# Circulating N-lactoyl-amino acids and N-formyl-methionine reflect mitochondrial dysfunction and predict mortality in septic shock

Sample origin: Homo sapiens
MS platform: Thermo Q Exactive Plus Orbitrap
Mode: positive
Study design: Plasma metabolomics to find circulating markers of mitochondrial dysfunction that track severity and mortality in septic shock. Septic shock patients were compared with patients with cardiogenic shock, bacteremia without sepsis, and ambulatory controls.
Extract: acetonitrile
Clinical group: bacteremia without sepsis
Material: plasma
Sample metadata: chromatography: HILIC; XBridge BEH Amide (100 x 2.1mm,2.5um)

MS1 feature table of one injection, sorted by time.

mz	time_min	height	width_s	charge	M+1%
199.169	1.42	5.3e5	5	-	-
75.055	1.42	2.7e5	4	-	-
110.060	1.44	1.2e6	5	-	-
74.096	1.44	1.1e6	5	-	-
130.086	1.44	4.5e5	6	-	-
149.060	1.44	3.6e5	5	-	-
96.044	1.44	3.1e5	4	-	-
299.258	1.44	2.8e5	5	-	-
253.216	1.44	1.4e5	4	-	-
368.104	1.46	1.1e6	5	-	-
80.049	1.46	9.6e5	14	-	-
182.081	1.46	9.4e5	6	-	-
150.091	1.46	7.7e5	5	-	-
816.589	1.46	7.1e5	5	1	57
227.164	1.46	4.6e5	6	-	-
135.102	1.46	3.9e5	3	-	-
118.086	1.46	2.6e5	3	-	-
183.102	1.46	2.4e5	6	-	-
120.081	1.46	2.1e5	5	-	-
209.154	1.46	1.4e5	3	-	-
166.144	1.46	1.3e5	5	-	-
149.117	1.48	1.1e6	5	-	-
87.398	1.48	9.8e5	3	-	-
804.554	1.48	9.4e5	6	1	69
822.635	1.48	7.6e5	6	-	-
89.728	1.48	6.7e5	5	-	-
830.569	1.48	6.2e5	6	-	-
88.288	1.48	5.9e5	7	-	-
764.558	1.48	5.2e5	6	-	-
85.173	1.48	4.7e5	5	-	-
92.731	1.48	3.6e5	6	-	-
98.984	1.48	2.8e5	7	-	-
363.216	1.48	2.8e5	5	-	-
251.185	1.48	1.9e5	6	-	-
90.176	1.50	1.3e6	6	-	-
89.952	1.50	9.4e5	6	-	-
378.112	1.50	8.3e5	7	-	-
750.544	1.50	7.5e5	7	1	40
86.726	1.50	6.5e5	5	-	-
822.599	1.50	5.9e5	6	-	-
752.559	1.50	5.8e5	10	1	54
84.394	1.50	5.7e5	8	-	-
820.584	1.50	4.2e5	7	1	66
85.397	1.50	3.5e5	6	-	-
778.537	1.50	2.7e5	6	-	-
195.639	1.50	2.7e5	5	-	-
86.096	1.50	2.2e5	10	-	-
89.616	1.50	1.9e5	8	-	-
754.539	1.52	8.7e5	7	1	58
125.000	1.52	8.6e5	5	-	-
458.174	1.52	5.2e5	6	-	-
792.552	1.52	4.2e5	6	1	42
127.035	1.52	4.1e5	7	-	-
289.101	1.52	3.7e5	5	-	-
568.142	1.52	3.6e5	6	-	-
90.289	1.52	2.9e5	8	-	-
71.072	1.52	1.7e5	9	-	-
90.400	1.52	1.3e5	7	-	-
70.040	1.54	1.3e6	6	-	-
766.537	1.54	1.1e6	8	1	53
764.523	1.54	8.7e5	8	1	51
84.060	1.54	8.7e5	6	-	-
724.527	1.54	6.0e5	7	1	43
76.776	1.54	5.9e5	7	-	-
189.639	1.54	5.2e5	8	2	29
70.039	1.54	3.6e5	7	-	-
184.068	1.54	3.6e5	13	-	-
716.558	1.54	3.4e5	9	-	-
87.621	1.54	3.4e5	7	-	-
310.068	1.54	1.7e5	5	-	-
728.522	1.54	1.3e5	7	-	-
81.393	1.56	1.3e6	5	-	-
84.731	1.56	5.2e5	9	-	-
81.505	1.56	4.5e5	8	-	-
169.046	1.56	3.8e5	8	-	-
189.890	1.56	2.7e5	8	-	-
246.080	1.56	2.5e5	9	-	-
85.841	1.56	2.4e5	8	-	-
728.556	1.56	1.8e5	9	-	-
747.302	1.56	1.7e5	6	-	-
85.952	1.56	1.7e5	7	-	-
196.647	1.56	1.5e5	8	-	-
742.537	1.58	1.2e6	8	1	41
704.523	1.58	8.4e5	7	1	52
718.573	1.58	6.2e5	8	1	36
98.984	1.58	6.2e5	9	-	-
720.552	1.58	4.4e5	7	-	-
130.065	1.58	4.2e5	5	-	-
213.160	1.58	3.3e5	6	-	-
478.298	1.60	1.1e6	5	1	37
718.537	1.60	8.0e5	7	1	42
159.101	1.60	4.7e5	6	-	-
678.506	1.60	3.4e5	6	-	-
800.614	1.60	3.3e5	10	-	-
720.587	1.60	3.0e5	8	-	-
86.096	1.60	3.0e5	15	-	-
798.563	1.60	2.6e5	6	-	-
143.107	1.60	2.2e5	5	-	-
155.118	1.60	2.1e5	6	-	-
87.622	1.60	2.1e5	12	-	-
470.242	1.60	1.9e5	8	-	-
90.091	1.60	1.5e5	48	-	-
125.096	1.60	9.7e4	7	-	-
689.559	1.62	1.2e6	5	1	37
434.326	1.62	1.2e6	6	1	28
432.310	1.62	1.1e6	5	1	30
414.300	1.62	9.4e5	6	1	44
809.650	1.62	8.7e5	5	1	34
785.651	1.62	8.6e5	7	1	70
501.335	1.62	8.5e5	6	-	-
776.579	1.62	7.3e5	5	1	48
673.528	1.62	6.7e5	5	1	30
727.574	1.62	6.7e5	5	-	-
78.173	1.62	6.3e5	5	-	-
456.368	1.62	5.8e5	5	1	24
760.641	1.62	5.6e5	8	-	-
757.620	1.62	5.0e5	6	-	-
783.635	1.62	4.8e5	5	-	-
136.076	1.62	4.8e5	9	-	-
904.590	1.62	4.6e5	5	-	-
398.326	1.62	3.9e5	3	-	-
442.210	1.62	3.9e5	5	-	-
484.309	1.62	3.8e5	3	-	-
256.300	1.62	3.7e5	7	-	-
627.534	1.62	3.1e5	6	-	-
781.620	1.62	3.1e5	3	-	-
84.505	1.62	2.9e5	12	-	-
591.318	1.62	2.6e5	6	-	-
717.588	1.62	2.5e5	3	-	-
401.345	1.62	2.5e5	5	-	-
715.574	1.62	2.5e5	3	-	-
472.218	1.62	2.2e5	5	-	-
755.606	1.62	1.9e5	6	-	-
364.112	1.62	1.9e5	10	-	-
717.559	1.62	1.8e5	9	-	-
583.288	1.62	1.7e5	5	-	-
392.109	1.62	1.6e5	6	-	-
425.345	1.62	1.5e5	6	-	-
95.085	1.62	1.1e5	20	-	-
316.111	1.64	1.1e6	14	1	18
494.293	1.64	8.6e5	6	-	-
816.621	1.64	5.9e5	10	1	46
199.108	1.64	5.0e5	9	-	-
372.311	1.64	3.6e5	3	-	-
818.638	1.64	3.2e5	9	1	59
650.183	1.64	3.2e5	6	-	-
157.083	1.64	2.6e5	8	-	-
236.071	1.64	2.0e5	7	-	-
156.102	1.64	1.8e5	20	-	-
796.524	1.64	1.4e5	3	-	-
87.734	1.64	9.3e4	13	-	-
370.295	1.66	4.3e5	6	-	-
124.043	1.66	2.9e5	11	-	-
408.311	1.66	1.9e5	16	-	-
589.301	1.66	1.4e5	6	-	-
480.345	1.66	1.3e5	6	-	-
283.108	1.66	1.1e5	7	-	-
517.330	1.67	1.1e6	8	1	30
192.105	1.67	9.3e5	13	-	-
299.139	1.67	7.7e5	6	1	21
583.255	1.67	7.6e5	7	1	40
482.293	1.67	5.9e5	7	1	27
179.128	1.67	4.4e5	13	-	-
570.355	1.67	2.0e5	6	-	-
152.128	1.67	1.9e5	10	-	-
117.091	1.67	1.7e5	9	-	-
581.239	1.67	1.3e5	19	-	-
285.124	1.67	1.3e5	32	-	-
569.347	1.67	1.2e5	9	-	-
548.371	1.67	1.1e5	6	-	-
300.134	1.67	1.0e5	17	-	-
842.636	1.67	9.0e4	6	-	-
81.053	1.67	6.8e4	11	-	-
464.283	1.69	1.2e6	6	1	29
510.355	1.69	7.7e5	6	1	29
546.356	1.69	7.0e5	5	1	30
391.284	1.69	4.5e5	23	1	17
356.279	1.69	1.7e5	7	-	-
844.653	1.69	1.6e5	14	1	51
165.091	1.69	8.7e4	31	-	-
840.622	1.69	8.1e4	9	-	-
344.279	1.71	6.7e5	5	-	-
518.321	1.71	4.4e5	5	-	-
508.376	1.71	3.8e5	5	-	-
407.136	1.71	2.7e5	4	-	-
166.053	1.71	2.4e5	9	-	-
357.279	1.71	2.1e5	33	-	-
508.340	1.71	1.8e5	4	-	-
104.107	1.71	1.7e5	12	-	-
200.997	1.71	1.1e5	35	-	-
161.117	1.71	7.0e4	11	-	-
135.080	1.71	6.4e4	90	-	-
342.264	1.73	8.5e5	5	1	20
482.324	1.73	8.0e5	5	-	-
433.342	1.73	8.0e5	6	1	23
480.308	1.73	7.2e5	6	1	25
502.292	1.73	4.5e5	6	1	27
457.342	1.73	3.1e5	6	-	-
482.360	1.73	2.5e5	4	-	-
568.347	1.73	2.5e5	7	-	-
